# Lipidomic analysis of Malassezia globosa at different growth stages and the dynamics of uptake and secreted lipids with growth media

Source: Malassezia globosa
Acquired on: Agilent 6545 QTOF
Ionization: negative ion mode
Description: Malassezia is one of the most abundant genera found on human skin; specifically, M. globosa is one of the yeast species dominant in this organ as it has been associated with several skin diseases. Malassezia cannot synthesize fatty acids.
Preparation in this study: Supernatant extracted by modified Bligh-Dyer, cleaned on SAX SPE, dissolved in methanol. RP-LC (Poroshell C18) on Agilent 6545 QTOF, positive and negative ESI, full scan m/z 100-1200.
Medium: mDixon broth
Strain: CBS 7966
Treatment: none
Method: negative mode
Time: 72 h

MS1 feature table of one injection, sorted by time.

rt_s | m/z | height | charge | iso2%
1446 | 721.455 | 9.3e2 | - | -
1447 | 169.834 | 9.4e2 | - | -
1447 | 573.309 | 1.2e3 | - | -
1447 | 530.321 | 1.3e3 | - | -
1448 | 501.307 | 1.2e3 | - | -
1448 | 769.622 | 1.3e3 | 1 | -
1448 | 532.317 | 9.6e2 | - | -
1448 | 143.901 | 1.9e3 | - | -
1448 | 543.314 | 9.4e2 | - | -
1449 | 157.014 | 9.8e2 | - | -
1449 | 460.332 | 1.5e3 | - | -
1450 | 157.014 | 1.2e3 | - | -
1450 | 502.366 | 1.1e3 | - | -
1450 | 1844.146 | 1.1e3 | 1 | 61
1450 | 593.129 | 1.1e3 | - | -
1450 | 685.545 | 1.0e3 | - | -
1450 | 1891.419 | 1.0e3 | 1 | 55
1450 | 261.005 | 1.2e3 | - | -
1450 | 112.007 | 2.1e3 | - | -
1450 | 1825.429 | 2.0e3 | 1 | 95
1450 | 264.055 | 1.9e3 | - | -
1450 | 202.002 | 1.2e3 | - | -
1450 | 557.352 | 9.7e2 | - | -
1450 | 246.065 | 9.1e2 | - | -
1451 | 247.062 | 1.3e3 | - | -
1451 | 1785.179 | 1.2e3 | - | -
1451 | 1905.108 | 9.3e2 | 3 | -
1451 | 428.271 | 1.7e3 | - | -
1451 | 201.056 | 1.6e3 | - | -
1451 | 1602.373 | 1.1e3 | - | -
1451 | 104.001 | 1.1e3 | - | -
1451 | 404.103 | 1.0e3 | - | -
1451 | 1903.107 | 9.5e2 | - | -
1451 | 305.104 | 9.3e2 | - | -
1451 | 248.961 | 9.3e2 | - | -
1451 | 1675.388 | 9.2e2 | 1 | -
1451 | 289.058 | 2.1e3 | - | -
1451 | 1824.431 | 1.6e3 | - | -
1451 | 1677.393 | 1.6e3 | - | -
1451 | 567.381 | 1.5e3 | - | -
